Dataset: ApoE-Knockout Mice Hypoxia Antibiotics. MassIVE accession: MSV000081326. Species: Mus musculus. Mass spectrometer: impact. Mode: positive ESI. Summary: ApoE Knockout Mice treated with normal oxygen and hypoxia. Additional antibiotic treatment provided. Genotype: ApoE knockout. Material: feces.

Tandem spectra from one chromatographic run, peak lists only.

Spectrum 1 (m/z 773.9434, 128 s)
peak_mz	Height
126.0219	0.601
159.1167	0.064
161.1329	0.040
208.0635	0.073
319.2408	0.072
337.2520	0.238
338.2543	0.080
355.2616	0.211
356.2647	0.049
450.2653	0.057
462.2658	0.607
463.2701	0.220
464.2682	0.048
480.2761	1.000
481.2798	0.324
482.2766	0.095
498.2854	0.128
499.2880	0.042

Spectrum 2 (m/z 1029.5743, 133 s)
peak_mz	Height
126.0222	0.013
227.1423	0.010
319.2420	0.021
337.2521	0.123
338.2553	0.024
462.2671	1.000
463.2697	0.202
464.2672	0.041
480.2771	0.504
481.2799	0.114
482.2785	0.022
498.2876	0.267
499.2896	0.061
500.2885	0.012
516.2974	0.090
517.3007	0.022

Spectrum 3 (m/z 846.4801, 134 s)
peak_mz	Height
126.0207	0.040
208.0634	0.034
209.1313	0.035
227.1419	0.035
267.1731	0.119
285.1863	0.042
313.1826	0.045
319.2399	0.082
331.1896	0.069
337.2519	0.254
338.2556	0.074
462.2664	1.000
463.2684	0.259
464.2664	0.074
480.2763	0.227
481.2794	0.088
482.2764	0.041
498.2869	0.098

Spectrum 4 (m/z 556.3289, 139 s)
peak_mz	Height
95.0848	0.486
145.0998	0.542
148.0034	0.523
159.1174	0.745
190.1231	0.659
199.1486	0.614
213.1631	0.680
253.1931	0.729
254.1973	0.493
269.1898	0.841
349.2884	0.596
367.2985	0.741
377.2815	0.991
395.2910	1.000
457.3276	0.514
502.2973	0.935
504.3100	0.694
520.3079	0.918

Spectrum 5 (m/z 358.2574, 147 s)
peak_mz	Height
85.0247	0.085
93.0708	0.063
95.0847	0.088
130.0522	0.061
133.1028	0.064
137.0948	0.067
137.1302	0.061
144.0981	0.091
171.1118	0.063
184.2068	0.146
187.1472	0.065
200.2018	0.313
201.2046	0.061
202.2160	0.088
239.1843	0.074
299.0753	0.066
356.3503	1.000
358.2555	0.155

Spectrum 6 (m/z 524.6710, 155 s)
peak_mz	Height
106.0648	0.383
114.0367	0.290
160.0424	1.000
161.0455	0.084
163.0869	0.084
165.0897	0.094
173.0715	0.168
191.0811	0.090
201.0654	0.232
208.1072	0.060
213.0651	0.128
217.0631	0.078
241.0595	0.065
251.1180	0.058
259.0715	0.264
287.0846	0.058
333.0903	0.417
334.0910	0.087

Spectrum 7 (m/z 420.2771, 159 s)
peak_mz	Height
93.0680	0.070
95.0855	0.079
137.0587	0.081
154.0629	0.131
165.0892	0.132
169.0859	0.130
182.0544	0.116
183.1186	0.067
186.0200	0.210
187.0238	0.099
197.0801	1.000
198.0862	0.160
217.1592	0.551
218.1618	0.137
235.1700	0.190
236.1724	0.068
257.1487	0.332
258.1531	0.079

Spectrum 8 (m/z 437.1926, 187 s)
peak_mz	Height
84.0803	0.089
93.0562	0.113
97.0653	0.101
115.0340	0.096
120.0860	0.098
125.0752	0.101
135.0628	0.084
141.0177	0.091
160.0429	0.113
182.9081	0.086
189.1630	0.086
193.1109	0.086
219.1584	0.084
243.8619	0.084
266.2457	0.096
330.0837	0.091
331.2424	0.091
437.1931	1.000

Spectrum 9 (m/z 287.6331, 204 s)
peak_mz	Height
98.9769	0.257
104.1068	0.279
125.0002	0.589
164.9832	0.167
170.9169	0.329
178.9194	0.220
184.0737	0.825
188.9277	0.284
190.9561	0.247
196.9329	0.417
206.9318	0.178
214.9409	0.570
216.9799	0.180
237.9912	0.504
240.9563	0.188
252.9563	0.353
256.0029	1.000
274.0117	0.289

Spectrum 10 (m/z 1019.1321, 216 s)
peak_mz	Height
104.1069	0.621
105.1106	0.035
184.0734	0.475
459.2471	0.043
460.2514	0.041
478.3288	0.126
496.3387	1.000
497.3423	0.271
498.3461	0.058
510.3529	0.045
518.3182	0.078
519.3234	0.102
520.3265	0.056
550.2585	0.086
653.3580	0.147
654.3613	0.049
991.6705	0.033
1019.1329	0.182

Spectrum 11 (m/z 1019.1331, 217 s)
peak_mz	Height
104.1069	0.600
105.1105	0.066
184.0738	0.496
459.2455	0.072
460.2518	0.062
478.3295	0.116
479.3315	0.040
496.3388	1.000
497.3442	0.288
498.3444	0.037
510.3561	0.047
518.3228	0.095
519.3238	0.125
520.3283	0.047
550.2591	0.126
653.3589	0.143
654.3643	0.051
1019.1321	0.178

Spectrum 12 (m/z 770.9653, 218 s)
peak_mz	Height
86.0971	0.048
104.1067	0.689
105.1089	0.046
184.0731	1.000
185.0753	0.075
258.1120	0.043
282.0183	0.101
460.2509	0.050
478.3295	0.252
479.3333	0.047
494.2281	0.091
496.3397	0.666
497.3414	0.256
512.2392	0.098
550.2571	0.244
551.2638	0.083
568.2675	0.048
653.3561	0.103

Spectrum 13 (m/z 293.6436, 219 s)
peak_mz	Height
95.0865	0.183
104.1071	0.229
170.9160	0.188
178.9172	0.171
184.0702	0.234
188.9257	0.403
193.9668	0.160
196.9282	0.259
214.9411	0.764
232.9062	0.141
232.9487	0.255
237.9932	0.558
240.9549	0.153
244.9475	0.139
252.9566	0.299
256.0016	1.000
270.9669	0.211
274.0128	0.463

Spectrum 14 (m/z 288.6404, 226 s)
peak_mz	Height
86.0973	0.205
104.1068	0.391
124.9985	0.347
170.9140	0.238
178.9158	0.167
184.0740	0.459
188.9249	0.261
190.9634	0.177
196.9288	0.385
206.9361	0.249
214.9406	0.788
232.9490	0.483
237.9914	0.466
240.0990	0.200
252.9553	0.214
256.0027	1.000
270.9665	0.248
274.0117	0.333

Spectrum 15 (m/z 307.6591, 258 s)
peak_mz	Height
104.1088	0.153
125.0029	0.108
180.9343	0.125
184.0767	0.140
188.9252	0.141
196.9306	0.265
206.9253	0.116
214.9404	0.526
222.9433	0.096
232.9498	0.198
235.9985	0.105
237.9938	0.421
252.9555	0.260
254.0082	0.151
256.0023	1.000
270.9670	0.123
274.0142	0.384
294.0108	0.098

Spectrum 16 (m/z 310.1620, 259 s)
peak_mz	Height
104.1091	0.177
149.0111	0.126
170.9134	0.114
178.9190	0.123
184.0739	0.284
188.9268	0.174
196.9296	0.235
206.9287	0.129
214.9399	0.727
216.9794	0.125
232.9525	0.224
237.9928	0.630
252.9569	0.202
254.0096	0.134
256.0030	1.000
257.0052	0.125
270.9682	0.171
274.0121	0.334

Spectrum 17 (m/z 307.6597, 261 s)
peak_mz	Height
104.1063	0.420
164.9853	0.228
178.9153	0.165
184.0737	0.471
188.9246	0.390
193.9727	0.157
196.9302	0.509
206.9329	0.268
214.9418	0.549
222.9446	0.182
232.9509	0.408
235.9947	0.228
237.9931	0.716
252.9530	0.385
256.0033	1.000
257.0054	0.147
270.9708	0.170
274.0135	0.185

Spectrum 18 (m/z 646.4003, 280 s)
peak_mz	Height
163.0016	0.014
165.0923	0.038
166.0947	0.011
181.0090	0.016
187.0726	0.012
199.0220	0.152
200.0200	0.012
217.0275	0.011
428.3631	0.013
451.3590	0.017
468.3547	0.031
469.3647	1.000
470.3663	0.369
471.3698	0.084
472.3767	0.019
627.3797	0.035
628.3904	0.016
646.4000	0.086

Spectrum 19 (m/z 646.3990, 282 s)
peak_mz	Height
162.9995	0.013
165.0915	0.058
181.0083	0.021
187.0689	0.022
199.0212	0.130
200.0233	0.023
217.0261	0.019
452.3564	0.014
468.3565	0.013
469.2238	0.014
469.3636	1.000
470.3668	0.323
471.3701	0.073
472.3718	0.012
627.3807	0.018
628.3867	0.013
646.3983	0.055

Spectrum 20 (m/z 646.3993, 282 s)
peak_mz	Height
151.1127	0.014
157.0125	0.027
165.0923	0.055
166.0971	0.034
167.0955	0.014
181.0096	0.028
187.0729	0.024
199.0214	0.115
217.0325	0.016
468.3618	0.027
469.2084	0.013
469.3638	1.000
469.5434	0.011
470.3683	0.373
471.3657	0.072
627.3818	0.051
628.3883	0.019
646.3961	0.064

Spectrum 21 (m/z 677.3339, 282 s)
peak_mz	Height
184.0742	0.360
185.0755	0.091
291.0277	0.135
297.0405	0.109
321.0365	0.093
367.0515	0.094
479.2689	0.112
481.2770	0.333
482.2727	0.127
483.2911	1.000
484.2951	0.442
485.2800	0.106
501.3009	0.427
502.2993	0.133
515.2867	0.119
519.3105	0.276
520.3138	0.096
543.3170	0.135

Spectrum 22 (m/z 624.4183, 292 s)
peak_mz	Height
165.0910	0.344
166.0936	0.053
269.9342	0.019
289.9428	0.023
290.9304	0.017
331.9526	0.022
351.9604	0.024
393.9696	0.042
413.9770	0.036
415.9737	0.027
416.9616	0.017
455.9866	0.041
475.9927	0.058
477.9881	0.062
540.0051	0.157
541.0109	0.031
558.0160	0.060
622.0286	1.000

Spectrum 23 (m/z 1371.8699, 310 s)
peak_mz	Height
86.0935	0.043
108.0316	0.047
126.0577	0.102
138.0555	0.065
144.0662	0.149
164.0521	0.043
184.0737	0.124
186.0765	0.515
204.0862	0.620
222.0956	0.048
366.0357	0.069
366.1384	1.000
367.1417	0.328
368.1399	0.108
664.6242	0.058
682.6315	0.047
780.5496	0.045
781.4950	0.048

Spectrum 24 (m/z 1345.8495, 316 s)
peak_mz	Height
108.0462	0.055
126.0533	0.039
138.0549	0.068
139.0598	0.028
144.0626	0.049
145.0381	0.028
168.0670	0.043
184.0709	0.065
186.0768	0.334
204.0867	0.593
205.0912	0.065
366.1387	1.000
367.1407	0.132
368.1480	0.030
656.6140	0.070
757.5327	0.031
781.5316	0.031
782.5648	0.033

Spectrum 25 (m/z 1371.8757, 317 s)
peak_mz	Height
126.0560	0.127
138.0528	0.038
144.0640	0.043
168.0668	0.046
184.0761	0.091
186.0763	0.259
187.0758	0.052
204.0862	0.537
205.0875	0.042
282.2816	0.054
366.1392	1.000
367.1439	0.111
368.1454	0.074
664.6266	0.044
682.6285	0.047
684.6437	0.043
780.5383	0.045
1368.8391	0.052

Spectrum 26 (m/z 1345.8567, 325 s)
peak_mz	Height
138.0554	0.035
144.0675	0.081
163.0573	0.038
168.0650	0.048
186.0749	0.365
187.0788	0.036
204.0864	0.587
205.0899	0.044
213.0957	0.033
366.1403	1.000
367.1034	0.067
367.1437	0.160
368.1100	0.041
368.1454	0.048
600.5201	0.038
638.5910	0.038
656.6084	0.047
657.6237	0.055

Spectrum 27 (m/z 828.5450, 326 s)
peak_mz	Height
126.0195	0.247
146.9803	0.767
164.9932	0.139
184.0754	0.316
264.2686	0.134
315.1372	0.118
621.3992	0.115
623.4956	0.153
645.4841	1.000
646.4380	0.166
646.4902	0.367
647.5052	0.118
649.5120	0.273
769.4755	0.386
770.4740	0.198
771.4789	0.137
773.5253	0.271
828.5540	0.584

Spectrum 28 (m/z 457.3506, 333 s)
peak_mz	Height
109.0212	0.040
121.1030	0.041
141.0753	0.034
149.0976	0.046
160.0391	0.038
188.9441	0.040
225.0345	0.038
235.1440	0.040
261.1343	0.038
276.9407	0.042
284.2894	0.045
357.1813	0.036
370.3716	0.036
412.2219	0.036
455.2660	0.049
457.3512	1.000

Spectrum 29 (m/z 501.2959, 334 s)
peak_mz	Height
107.0858	0.036
109.1013	0.032
111.1188	0.037
158.9623	0.036
181.0224	0.041
182.0339	0.031
224.9627	0.030
244.1761	0.030
307.1291	0.032
310.1483	0.041
372.7667	0.033
467.3139	0.039
495.8825	0.031
501.2968	1.000

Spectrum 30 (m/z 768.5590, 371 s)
peak_mz	Height
146.9815	0.159
164.0094	0.034
184.0735	1.000
185.0778	0.119
330.2829	0.028
467.2439	0.032
504.3285	0.028
563.5019	0.029
577.5151	0.076
585.4901	0.042
587.5082	0.029
599.5001	0.060
600.4979	0.034
627.5318	0.089
707.4932	0.037
723.4925	0.052
756.5594	0.028
766.5410	0.029

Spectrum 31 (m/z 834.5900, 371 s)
peak_mz	Height
95.0862	0.050
124.9951	0.058
146.9817	0.243
184.0738	1.000
282.2815	0.070
478.3203	0.063
647.5068	0.048
649.5215	0.173
651.5281	0.123
652.5400	0.097
652.6154	0.078
773.5074	0.126
774.5065	0.049
775.5246	0.089
830.5768	0.056
831.5712	0.064
832.5797	0.124
834.5949	0.054

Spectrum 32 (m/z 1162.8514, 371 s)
peak_mz	Height
86.0947	0.107
146.9808	0.453
184.0728	1.000
185.0788	0.112
575.5102	0.122
577.5283	0.126
597.5015	0.119
599.5016	0.222
723.4917	0.367
724.4937	0.149
725.5120	0.135
774.6077	0.103
779.5385	0.105
780.5529	0.191
781.5590	0.175
782.4716	0.103
782.5651	0.904
783.5712	0.378

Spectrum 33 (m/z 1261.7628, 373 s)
peak_mz	Height
126.0536	0.059
138.0570	0.116
144.0648	0.053
168.0601	0.047
184.0761	0.040
186.0766	0.377
187.0790	0.072
204.0869	0.851
205.0878	0.082
206.0951	0.038
366.1393	1.000
367.1451	0.201
368.1469	0.061
554.5144	0.043
555.5270	0.029
572.5222	0.113
573.5237	0.035
782.5758	0.039

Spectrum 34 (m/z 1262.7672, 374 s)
peak_mz	Height
126.0540	0.075
138.0558	0.057
144.0649	0.077
168.0658	0.045
184.0706	0.028
186.0771	0.391
187.0789	0.046
204.0871	1.000
205.0901	0.085
206.0890	0.027
222.0969	0.036
366.1389	0.964
367.1420	0.183
368.1434	0.048
554.5112	0.050
572.5198	0.073
573.5258	0.029
782.5593	0.027

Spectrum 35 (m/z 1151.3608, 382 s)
peak_mz	Height
86.0973	0.041
146.9812	0.124
184.0735	1.000
185.0783	0.074
577.5270	0.070
599.5001	0.079
723.4933	0.128
724.5034	0.072
756.5554	0.061
757.5502	0.055
758.5650	0.063
760.5824	0.140
761.5857	0.098
762.5867	0.044
780.5466	0.091
782.5621	0.235
783.5591	0.137
784.5727	0.059

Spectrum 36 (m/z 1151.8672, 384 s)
peak_mz	Height
146.9823	0.166
184.0735	1.000
185.0775	0.100
198.0880	0.047
577.5242	0.041
599.4993	0.041
600.4977	0.045
723.4899	0.086
724.4912	0.062
756.5546	0.042
760.5833	0.114
761.5881	0.074
762.5956	0.065
780.5417	0.042
781.5620	0.041
782.5677	0.252
783.5675	0.145
784.5730	0.050

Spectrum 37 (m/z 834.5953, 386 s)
peak_mz	Height
125.0007	0.109
146.9831	0.217
184.0234	0.072
184.0736	1.000
282.2859	0.082
341.3085	0.089
478.3427	0.070
648.4915	0.074
649.5134	0.183
650.5298	0.088
651.5294	0.156
652.5164	0.143
652.6411	0.078
653.6205	0.068
773.5104	0.132
775.5322	0.114
832.5773	0.097
834.5933	0.190

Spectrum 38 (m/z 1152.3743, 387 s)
peak_mz	Height
146.9826	0.168
184.0733	1.000
186.0773	0.044
198.0863	0.048
599.4935	0.054
600.5038	0.065
723.4881	0.097
724.4946	0.059
756.5521	0.043
757.5613	0.037
758.5804	0.042
760.5806	0.126
761.5887	0.138
762.5839	0.040
780.5485	0.064
782.5662	0.413
783.5674	0.206
784.5643	0.082

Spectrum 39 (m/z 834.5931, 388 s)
peak_mz	Height
146.9824	0.283
184.0728	1.000
185.0791	0.109
269.2303	0.059
341.2973	0.087
630.5510	0.066
647.4955	0.063
649.5128	0.210
650.5207	0.097
651.5320	0.070
652.5297	0.105
652.5951	0.067
653.4668	0.078
653.6136	0.059
773.4968	0.064
775.5143	0.059
832.5771	0.085
834.5932	0.153

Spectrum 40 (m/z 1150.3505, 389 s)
peak_mz	Height
86.0967	0.038
146.9819	0.132
164.9943	0.038
184.0733	1.000
185.0761	0.147
577.5157	0.050
599.4977	0.109
723.4903	0.116
724.4978	0.113
756.5472	0.059
758.5568	0.076
760.5837	0.232
761.5853	0.082
780.5500	0.043
782.4851	0.041
782.5645	0.367
783.5696	0.228
784.5669	0.047

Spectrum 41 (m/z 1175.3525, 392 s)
peak_mz	Height
86.0915	0.082
146.9848	0.266
184.0747	1.000
198.0871	0.133
599.5020	0.184
723.4856	0.256
725.4982	0.138
749.5442	0.087
750.5725	0.085
760.5911	0.193
761.5540	0.092
781.8192	0.085
782.5685	0.609
783.5690	0.302
784.5750	0.109
806.5541	0.179
808.5785	0.196
834.5837	0.104

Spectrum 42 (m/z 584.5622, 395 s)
peak_mz	Height
77.0416	0.104
109.0940	0.090
123.1206	0.095
135.1196	0.090
176.9569	0.074
191.1402	0.077
264.2704	0.108
282.2744	0.086
284.1114	0.079
286.1304	0.079
292.2957	0.079
299.1378	1.000
300.1392	0.209
487.7391	0.095
548.5423	0.079
566.5432	0.119
582.2684	0.077
584.5703	0.077

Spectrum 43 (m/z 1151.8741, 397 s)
peak_mz	Height
86.0963	0.043
146.9823	0.151
164.9957	0.040
184.0370	0.033
184.0736	1.000
185.0763	0.057
198.0851	0.056
599.5031	0.111
723.4929	0.179
734.5917	0.031
756.5549	0.050
760.5784	0.136
761.5861	0.185
762.5851	0.038
780.5574	0.046
782.5688	0.305
783.5705	0.150
784.5773	0.042

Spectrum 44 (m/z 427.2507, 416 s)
peak_mz	Height
164.9847	0.198
179.0010	0.344
180.9808	0.224
194.9951	0.209
197.0122	0.420
213.0081	0.445
214.0080	0.226
214.9870	0.242
217.0032	0.517
229.0037	0.440
231.0148	0.209
232.9960	1.000
247.0112	0.850
248.9924	0.311
265.0740	0.214
281.0724	0.267
299.0826	0.232
427.2498	0.242

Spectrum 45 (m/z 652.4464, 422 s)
peak_mz	Height
93.0716	0.032
147.0403	0.033
162.0909	0.031
176.0732	0.032
176.1069	0.053
177.1238	0.045
179.1251	0.036
184.0754	0.038
202.1195	0.032
210.7765	0.042
218.1540	0.847
219.1558	0.237
220.1685	0.035
283.2613	0.046
433.2860	0.036
435.2986	1.000
436.3019	0.576
437.3118	0.094

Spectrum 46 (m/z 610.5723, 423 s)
peak_mz	Height
93.0697	0.085
147.1200	0.082
209.1289	0.125
236.2322	0.125
238.2566	0.090
239.0965	0.088
255.0328	0.085
255.2264	0.237
258.1877	0.096
262.2577	0.082
283.2614	1.000
284.2637	0.117
311.2886	0.309
312.2708	0.136
316.2875	0.101
369.3604	0.096
583.1433	0.096
610.5790	0.213

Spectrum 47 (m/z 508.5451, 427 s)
peak_mz	Height
97.0988	0.087
109.1024	0.084
133.0765	0.089
167.1060	0.089
179.2318	0.079
195.1727	0.089
205.8733	0.079
207.1094	0.142
284.2936	0.134
477.1763	0.081
505.5517	0.087
508.5465	1.000

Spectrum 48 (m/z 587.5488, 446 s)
peak_mz	Height
94.0734	0.046
217.1615	0.046
264.2692	0.226
282.2821	0.052
283.2648	0.042
302.2379	0.047
494.0132	0.046
541.5173	0.030
557.9620	0.047
558.0253	0.044
587.5443	1.000

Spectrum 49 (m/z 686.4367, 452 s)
peak_mz	Height
101.0771	0.032
136.1262	0.038
197.1642	0.035
204.9971	0.033
211.1267	0.057
237.1087	0.033
270.2807	0.037
281.3026	0.036
282.2808	0.097
300.2933	0.052
348.3066	0.048
384.3751	0.034
440.1926	0.035
497.2700	0.050
498.2771	0.036
665.6266	0.057
666.6456	0.081
686.4395	1.000

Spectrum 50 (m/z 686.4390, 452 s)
peak_mz	Height
100.1123	0.026
135.1172	0.024
137.1316	0.031
177.1135	0.035
252.2736	0.033
264.2676	0.043
265.2510	0.039
282.2776	0.072
283.2806	0.036
300.2844	0.026
493.6589	0.028
497.2684	0.027
505.1132	0.025
609.3826	0.028
610.3976	0.027
648.6254	0.028
649.6463	0.026
686.4382	1.000

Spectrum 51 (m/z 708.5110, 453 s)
peak_mz	Height
175.1180	0.047
184.0728	1.000
185.0739	0.050
312.3053	0.051
439.2028	0.144
495.2667	0.550
496.2725	0.258
497.2709	0.075
551.2355	0.047
551.3304	0.746
552.3286	0.243
553.3351	0.096
607.2867	0.059
607.3896	0.540
608.3942	0.296
663.4549	0.354
664.4590	0.198
665.4585	0.078

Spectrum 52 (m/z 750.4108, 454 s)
peak_mz	Height
95.0900	0.061
97.0693	0.058
117.0891	0.057
146.9809	0.123
184.0733	0.587
185.0752	0.086
301.2146	0.057
549.4890	0.068
571.4687	0.103
678.5962	0.072
694.3499	0.068
695.4277	0.074
709.3779	1.000
710.3076	0.083
710.3826	0.491
711.3782	0.517
712.3749	0.163
748.5734	0.057

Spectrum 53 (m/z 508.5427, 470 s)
peak_mz	Height
172.1351	0.032
189.0892	0.042
254.2792	0.085
256.2682	0.040
284.2473	0.023
284.2950	0.120
285.3018	0.044
286.3007	0.036
300.2934	0.038
402.4442	0.036
464.5105	0.027
466.5388	0.115
467.5335	0.067
505.5486	0.032
506.3331	0.044
506.5399	0.051
508.5434	1.000

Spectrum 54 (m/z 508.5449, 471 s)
peak_mz	Height
240.2802	0.032
254.2822	0.031
282.2772	0.061
284.2982	0.154
285.2959	0.061
286.3008	0.031
330.3008	0.030
464.5019	0.028
466.5304	0.060
505.3081	0.029
505.5404	0.051
506.5533	0.042
508.5443	1.000
